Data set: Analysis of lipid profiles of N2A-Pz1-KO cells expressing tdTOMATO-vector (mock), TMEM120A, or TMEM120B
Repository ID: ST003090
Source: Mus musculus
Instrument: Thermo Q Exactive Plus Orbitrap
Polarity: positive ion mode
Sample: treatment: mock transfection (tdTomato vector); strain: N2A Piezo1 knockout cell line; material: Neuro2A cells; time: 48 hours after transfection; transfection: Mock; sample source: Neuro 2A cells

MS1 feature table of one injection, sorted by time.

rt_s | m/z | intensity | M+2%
554 | 506.287 | 8.0e4 | -
555 | 312.362 | 5.3e5 | -
555 | 481.300 | 1.1e5 | -
555 | 362.326 | 9.1e4 | -
555 | 484.281 | 7.7e4 | -
555 | 460.281 | 7.7e4 | -
555 | 556.211 | 7.5e4 | -
555 | 638.214 | 7.1e4 | -
555 | 334.294 | 1.5e5 | -
555 | 414.288 | 1.3e5 | -
555 | 610.370 | 9.5e4 | -
555 | 543.397 | 9.2e4 | -
556 | 372.346 | 2.3e5 | -
556 | 590.392 | 1.2e5 | -
556 | 334.331 | 1.1e5 | -
556 | 480.156 | 7.0e4 | -
556 | 399.198 | 1.6e5 | -
556 | 344.315 | 1.2e5 | -
556 | 466.410 | 1.0e5 | -
556 | 422.383 | 1.0e5 | -
557 | 402.374 | 1.9e5 | -
557 | 444.367 | 1.6e5 | -
557 | 339.250 | 1.1e5 | -
557 | 510.435 | 1.0e5 | -
557 | 397.290 | 7.2e4 | -
557 | 394.243 | 3.3e5 | -
557 | 438.378 | 3.0e5 | -
557 | 624.386 | 1.8e5 | -
557 | 554.308 | 8.7e4 | -
557 | 485.251 | 8.3e4 | -
557 | 1029.591 | 8.2e4 | -
558 | 469.392 | 3.1e5 | -
558 | 502.339 | 3.0e5 | -
558 | 546.366 | 2.0e5 | -
558 | 307.190 | 7.5e4 | -
558 | 458.314 | 2.1e5 | -
558 | 378.357 | 1.5e5 | -
558 | 387.289 | 8.0e4 | -
558 | 580.360 | 7.5e4 | -
559 | 702.535 | 6.1e5 | -
559 | 370.294 | 2.9e5 | -
559 | 330.299 | 2.0e5 | -
559 | 509.330 | 1.8e5 | -
559 | 344.242 | 1.3e5 | -
559 | 321.205 | 1.2e5 | -
559 | 490.292 | 3.8e5 | -
559 | 574.453 | 3.0e5 | -
559 | 588.468 | 1.7e5 | -
559 | 488.274 | 1.1e5 | -
559 | 440.373 | 9.3e4 | -
559 | 521.384 | 8.5e4 | -
560 | 429.318 | 1.1e5 | -
560 | 516.388 | 1.0e5 | -
560 | 572.271 | 8.5e4 | -
560 | 532.406 | 7.7e4 | -
560 | 321.239 | 2.5e5 | -
561 | 592.336 | 2.1e5 | -
561 | 704.541 | 7.6e4 | -
561 | 421.339 | 7.5e4 | -
561 | 408.310 | 7.1e4 | -
561 | 338.232 | 1.9e5 | -
562 | 499.370 | 8.9e4 | -
562 | 575.456 | 8.7e4 | -
562 | 326.268 | 5.0e5 | -
562 | 331.223 | 1.3e5 | -
562 | 491.296 | 1.1e5 | -
563 | 394.352 | 2.8e5 | -
563 | 535.298 | 1.1e5 | -
563 | 399.357 | 3.1e5 | -
563 | 594.375 | 1.9e5 | -
563 | 603.298 | 1.1e5 | -
563 | 337.329 | 7.5e4 | -
564 | 341.304 | 2.9e5 | -
564 | 314.341 | 2.6e5 | -
564 | 1021.621 | 9.5e4 | -
564 | 608.391 | 5.0e5 | -
564 | 534.294 | 4.2e5 | -
564 | 699.370 | 1.5e5 | -
564 | 327.272 | 1.4e5 | -
564 | 618.360 | 1.4e5 | -
564 | 354.299 | 1.0e5 | -
565 | 397.271 | 1.7e5 | -
565 | 468.344 | 1.4e5 | -
565 | 600.323 | 1.3e5 | -
565 | 554.392 | 1.1e5 | -
565 | 999.638 | 9.8e4 | -
565 | 400.361 | 7.3e4 | -
565 | 1039.668 | 1.7e5 | -
565 | 1045.620 | 7.9e4 | -
565 | 660.515 | 7.7e4 | -
565 | 376.318 | 7.1e4 | -
566 | 1017.686 | 3.9e5 | 23
566 | 336.325 | 2.5e5 | -
566 | 991.670 | 2.4e5 | -
566 | 372.216 | 1.9e5 | -
566 | 609.394 | 1.9e5 | -
566 | 1013.652 | 1.2e5 | -
566 | 936.681 | 8.3e4 | -
567 | 623.315 | 4.5e5 | -
567 | 499.347 | 3.4e5 | -
567 | 477.357 | 1.7e5 | -
567 | 531.329 | 1.4e5 | -
567 | 636.294 | 1.1e5 | -
567 | 497.279 | 8.9e4 | -
567 | 937.684 | 8.4e4 | -
567 | 593.339 | 7.2e4 | -
567 | 499.872 | 7.0e4 | -
567 | 363.310 | 1.9e5 | -
567 | 610.279 | 1.1e5 | -
567 | 638.457 | 9.5e4 | -
567 | 882.581 | 8.7e4 | -
567 | 355.281 | 8.0e4 | -
567 | 630.373 | 7.3e4 | -
567 | 392.313 | 7.3e4 | -
568 | 333.299 | 1.3e5 | -
568 | 442.294 | 1.1e5 | -
568 | 664.524 | 8.7e4 | -
568 | 597.459 | 7.3e4 | -
568 | 562.401 | 3.7e5 | -
568 | 576.416 | 3.5e5 | -
568 | 677.537 | 1.1e5 | -
568 | 610.334 | 9.3e4 | -
568 | 549.298 | 8.9e4 | -
568 | 472.362 | 8.9e4 | -
568 | 531.316 | 7.7e4 | -
568 | 377.171 | 7.3e4 | -
569 | 450.415 | 1.4e5 | -
569 | 645.297 | 1.0e5 | -
569 | 543.509 | 8.1e4 | -
569 | 650.509 | 8.1e4 | -
569 | 492.323 | 5.3e5 | -
569 | 361.234 | 4.9e5 | -
569 | 350.326 | 3.0e5 | -
569 | 551.292 | 2.3e5 | -
569 | 504.342 | 2.0e5 | -
569 | 353.264 | 1.5e5 | -
569 | 455.344 | 1.1e5 | -
569 | 652.417 | 9.9e4 | -
570 | 663.521 | 2.1e5 | -
570 | 355.189 | 2.0e5 | -
570 | 563.404 | 1.5e5 | -
570 | 385.291 | 1.3e5 | -
570 | 384.310 | 1.1e5 | -
570 | 420.182 | 7.9e4 | -
570 | 373.219 | 7.5e4 | -
570 | 548.295 | 3.0e5 | -
570 | 556.323 | 1.7e5 | -
570 | 649.505 | 1.5e5 | -
570 | 892.655 | 1.2e5 | -
570 | 464.430 | 1.1e5 | -
570 | 344.351 | 1.1e5 | -
571 | 588.343 | 2.3e5 | -
571 | 476.275 | 1.7e5 | -
571 | 362.237 | 1.2e5 | -
571 | 422.179 | 8.0e4 | -
571 | 440.279 | 6.2e5 | 6
571 | 354.177 | 3.6e5 | -
571 | 401.381 | 1.9e5 | -
572 | 432.395 | 1.6e5 | -
572 | 540.328 | 9.2e4 | -
572 | 386.362 | 1.1e5 | -
572 | 384.216 | 1.0e5 | -
572 | 849.632 | 1.0e5 | -
572 | 473.399 | 1.0e5 | -
572 | 752.469 | 9.9e4 | -
573 | 398.232 | 6.6e5 | -
573 | 997.621 | 1.8e5 | -
573 | 357.216 | 1.6e5 | -
573 | 391.130 | 1.4e5 | -
573 | 1008.611 | 1.4e5 | -
573 | 368.315 | 1.0e5 | -
573 | 771.483 | 8.6e4 | -
573 | 383.140 | 7.6e4 | -
573 | 622.407 | 1.9e5 | -
573 | 363.289 | 1.6e5 | -
573 | 433.331 | 1.2e5 | -
573 | 1005.613 | 8.7e4 | -
573 | 412.247 | 7.3e4 | -
574 | 474.395 | 3.1e5 | -
574 | 513.318 | 2.3e5 | -
574 | 848.629 | 2.0e5 | -
574 | 341.265 | 1.9e5 | -
574 | 534.355 | 1.6e5 | -
574 | 414.357 | 1.5e5 | -
574 | 426.263 | 1.3e5 | -
574 | 1006.593 | 1.1e5 | -
574 | 413.206 | 8.3e4 | -
574 | 352.260 | 4.4e5 | -
574 | 571.460 | 3.9e5 | -
574 | 975.639 | 2.1e5 | -
574 | 634.406 | 2.0e5 | -
574 | 495.307 | 1.4e5 | -
574 | 354.258 | 1.3e5 | -
574 | 494.359 | 9.1e4 | -
574 | 957.592 | 7.9e4 | -
575 | 1001.655 | 4.7e5 | -
575 | 983.608 | 4.4e5 | -
575 | 306.300 | 2.1e5 | -
575 | 1007.608 | 2.1e5 | -
575 | 316.284 | 1.7e5 | -
575 | 620.391 | 1.1e5 | -
575 | 462.295 | 1.1e5 | -
575 | 650.401 | 9.2e4 | -
575 | 933.591 | 9.0e4 | -
575 | 354.284 | 7.3e4 | -
575 | 666.433 | 4.7e5 | -
575 | 804.602 | 3.0e5 | -
575 | 636.422 | 2.7e5 | -
575 | 1005.589 | 1.7e5 | -
575 | 627.350 | 1.7e5 | -
575 | 311.255 | 1.3e5 | -
575 | 689.418 | 9.5e4 | -
575 | 582.431 | 8.7e4 | -
575 | 557.326 | 7.1e4 | -
576 | 406.388 | 2.4e5 | -
576 | 1018.689 | 1.8e5 | -
576 | 567.412 | 1.6e5 | -
576 | 507.316 | 1.1e5 | -
576 | 1047.636 | 1.1e5 | -
576 | 567.354 | 8.1e4 | -
576 | 319.284 | 3.8e5 | -
576 | 1024.640 | 2.2e5 | -
576 | 770.480 | 1.6e5 | -
576 | 460.326 | 1.5e5 | -
576 | 550.374 | 1.3e5 | -
576 | 609.338 | 1.3e5 | -
576 | 1050.746 | 1.2e5 | -
576 | 524.314 | 1.1e5 | -
576 | 1008.698 | 7.3e4 | -
577 | 528.392 | 6.5e5 | -
577 | 560.310 | 5.6e5 | -
577 | 1043.702 | 5.2e5 | -
577 | 1002.658 | 2.6e5 | -
577 | 668.449 | 1.9e5 | -
577 | 688.414 | 1.6e5 | -
577 | 411.318 | 1.3e5 | -
577 | 637.426 | 1.3e5 | -
577 | 655.436 | 8.4e4 | -
577 | 552.329 | 2.9e5 | -
577 | 420.404 | 1.4e5 | -
577 | 985.614 | 1.1e5 | -
577 | 609.459 | 9.8e4 | -
577 | 594.248 | 8.7e4 | -
577 | 539.281 | 8.3e4 | -
577 | 652.381 | 7.8e4 | -
578 | 1065.683 | 1.9e5 | -
578 | 364.341 | 9.0e4 | -
578 | 320.287 | 7.8e4 | -
578 | 514.322 | 7.2e4 | -
578 | 444.404 | 2.3e5 | -
578 | 580.407 | 1.5e5 | -
578 | 1045.708 | 1.1e5 | -
578 | 364.174 | 9.0e4 | -
578 | 534.304 | 8.1e4 | -
579 | 303.252 | 3.7e5 | -
579 | 698.459 | 2.2e5 | -
579 | 629.314 | 1.0e5 | -
579 | 550.349 | 9.3e4 | -
579 | 550.404 | 7.5e4 | -
579 | 626.339 | 1.5e5 | -
579 | 464.358 | 1.5e5 | -
579 | 505.267 | 7.2e4 | -
580 | 760.576 | 4.2e5 | 15
580 | 363.171 | 3.5e5 | -
580 | 681.359 | 1.1e5 | -
580 | 623.474 | 8.6e4 | -
581 | 492.308 | 5.1e5 | -
581 | 325.234 | 3.0e5 | -
582 | 320.279 | 1.6e5 | -
582 | 439.425 | 1.5e5 | -
582 | 385.153 | 1.2e5 | -
582 | 436.260 | 8.9e4 | -
582 | 374.302 | 8.3e4 | -
583 | 716.550 | 5.8e5 | 11
583 | 352.320 | 3.2e5 | -
583 | 451.279 | 2.7e5 | -
583 | 493.311 | 1.5e5 | -
583 | 453.441 | 1.1e5 | -
583 | 343.211 | 1.1e5 | -
583 | 450.332 | 7.5e4 | -
583 | 408.229 | 1.3e5 | -
583 | 699.462 | 8.7e4 | -
583 | 435.314 | 8.1e4 | -
583 | 578.276 | 7.4e4 | -
584 | 1023.637 | 3.9e5 | -
584 | 733.517 | 7.3e4 | -
584 | 640.417 | 9.6e4 | -
585 | 508.303 | 3.7e5 | -
585 | 981.590 | 4.0e5 | -
585 | 462.297 | 2.4e5 | -
585 | 581.428 | 2.2e5 | -
585 | 518.264 | 2.0e5 | -
585 | 320.315 | 1.4e5 | -
585 | 534.227 | 8.9e4 | -
586 | 1003.572 | 1.6e5 | -
586 | 421.270 | 1.6e5 | -
586 | 692.448 | 1.4e5 | -
586 | 1009.623 | 1.1e5 | -
586 | 506.379 | 1.1e5 | -
586 | 638.401 | 8.5e4 | -
586 | 711.503 | 7.9e4 | -
586 | 389.304 | 7.9e4 | -
586 | 651.441 | 5.8e5 | -
586 | 587.355 | 2.7e5 | -
586 | 704.446 | 1.2e5 | -
586 | 578.344 | 9.7e4 | -
586 | 362.362 | 8.9e4 | -
587 | 594.352 | 1.5e5 | -
587 | 689.490 | 1.3e5 | -
587 | 580.396 | 1.2e5 | -
587 | 439.281 | 7.8e4 | -
587 | 443.333 | 1.3e5 | -
587 | 509.333 | 9.6e4 | -
588 | 672.420 | 1.7e5 | -
588 | 337.155 | 1.3e5 | -
588 | 680.412 | 1.1e5 | -
588 | 456.308 | 8.4e4 | -
588 | 555.327 | 1.7e5 | -
588 | 360.231 | 1.1e5 | -
588 | 486.345 | 8.9e4 | -
588 | 689.992 | 8.1e4 | -
588 | 463.300 | 8.0e4 | -
589 | 379.237 | 1.2e5 | -
589 | 961.660 | 7.7e4 | -
589 | 308.258 | 2.2e5 | -
589 | 662.438 | 1.6e5 | -
589 | 526.411 | 1.1e5 | -
589 | 983.640 | 7.9e4 | -
590 | 554.323 | 4.3e5 | -
590 | 667.478 | 1.5e5 | -
590 | 520.316 | 8.6e4 | -
590 | 347.261 | 1.7e5 | -
590 | 512.334 | 1.5e5 | -
590 | 652.444 | 1.3e5 | -
591 | 351.213 | 2.1e5 | -
591 | 645.465 | 1.7e5 | -
591 | 532.337 | 1.3e5 | -
591 | 311.257 | 1.1e5 | -
591 | 573.536 | 7.4e4 | -
591 | 373.309 | 9.9e4 | -
591 | 724.474 | 7.8e4 | -
592 | 578.378 | 6.7e5 | -
592 | 428.373 | 6.4e5 | -
592 | 906.671 | 1.2e5 | -
592 | 654.433 | 3.2e5 | -
592 | 324.289 | 1.1e5 | -
592 | 676.415 | 7.8e4 | -
593 | 594.412 | 9.5e4 | -
593 | 623.953 | 9.4e4 | -
594 | 554.175 | 1.2e5 | 23
594 | 655.436 | 1.1e5 | -
594 | 462.352 | 9.4e4 | -
595 | 549.374 | 4.6e5 | -
595 | 385.292 | 3.8e5 | -
595 | 380.336 | 2.6e5 | -
595 | 332.315 | 2.3e5 | -
595 | 399.307 | 1.1e5 | -
595 | 438.297 | 3.4e5 | -
595 | 694.464 | 1.4e5 | -
596 | 552.305 | 5.0e5 | -
596 | 363.310 | 1.9e5 | -
596 | 623.452 | 1.3e5 | -
596 | 377.325 | 1.5e5 | -
596 | 464.430 | 1.5e5 | -
596 | 412.414 | 8.0e4 | -
597 | 309.239 | 6.7e5 | -
597 | 374.362 | 3.7e5 | -
597 | 862.645 | 1.6e5 | -
597 | 422.383 | 7.1e4 | -
597 | 677.457 | 2.3e5 | -
597 | 311.258 | 1.0e5 | -
597 | 478.446 | 8.3e4 | -
598 | 514.350 | 1.7e5 | -
598 | 351.250 | 3.8e5 | -
598 | 365.304 | 1.2e5 | -
599 | 390.336 | 2.2e5 | -
599 | 601.439 | 1.6e5 | -
599 | 329.268 | 3.1e5 | -
599 | 346.294 | 2.3e5 | -
599 | 401.373 | 1.3e5 | -
600 | 359.330 | 7.8e4 | -
600 | 352.253 | 7.7e4 | -
600 | 818.618 | 2.2e5 | -
600 | 579.426 | 1.5e5 | -
600 | 355.299 | 8.0e4 | -
601 | 355.281 | 1.3e5 | -
601 | 428.198 | 8.6e4 | -
601 | 303.248 | 2.9e5 | -
601 | 652.455 | 9.6e4 | -
601 | 367.368 | 8.2e4 | -
602 | 530.357 | 6.0e5 | -
602 | 676.453 | 5.5e5 | -
602 | 512.292 | 2.5e5 | -
602 | 498.276 | 2.4e5 | -
602 | 668.449 | 9.0e4 | -
602 | 311.305 | 7.9e4 | -
602 | 558.353 | 7.4e4 | -
602 | 325.321 | 5.1e5 | -
602 | 819.622 | 9.7e4 | -
603 | 536.370 | 4.6e5 | 7
